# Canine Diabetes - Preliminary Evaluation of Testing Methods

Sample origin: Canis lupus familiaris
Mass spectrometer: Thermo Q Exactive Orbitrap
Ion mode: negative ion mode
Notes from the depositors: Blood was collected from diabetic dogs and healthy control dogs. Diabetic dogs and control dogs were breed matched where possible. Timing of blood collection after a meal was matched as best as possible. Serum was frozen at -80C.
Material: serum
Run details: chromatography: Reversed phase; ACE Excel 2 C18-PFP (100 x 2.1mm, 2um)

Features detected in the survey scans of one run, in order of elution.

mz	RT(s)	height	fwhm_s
79.9565	494	4.3e5	1
270.0744	494	2.8e5	2
556.2549	494	1.6e5	2
115.0268	494	1.2e5	2
218.1031	494	1.2e5	2
435.0991	494	1.0e5	1
275.0590	494	8.9e4	2
71.0127	494	8.4e4	1
445.1276	494	8.2e4	1
429.1553	494	4.2e5	2
72.0080	494	2.0e5	1
284.0750	494	1.6e5	2
268.0948	494	1.4e5	1
292.0271	494	1.2e5	3
166.8336	494	1.1e5	3
403.1610	494	9.3e4	1
303.0592	494	1.4e5	3
232.1169	494	1.3e5	2
596.1587	494	8.4e4	2
133.9680	494	3.4e5	93
158.8466	494	2.1e5	3
469.0601	494	1.6e5	2
273.0074	495	6.7e5	3
79.9566	495	5.4e5	3
370.0430	495	1.7e5	4
132.0449	495	1.6e5	4
470.0681	495	9.1e4	2
170.8333	495	1.1e5	5
446.9938	495	6.8e5	2
341.9598	495	4.0e5	3
365.1714	495	2.4e5	2
425.0115	495	1.6e5	3
306.1013	495	1.3e5	2
291.9587	495	1.2e5	2
387.1532	495	8.8e4	2
357.9325	495	7.8e4	3
269.9609	495	3.6e5	4
210.9940	495	1.5e5	4
74.0239	495	1.4e5	1
145.0868	495	1.1e5	3
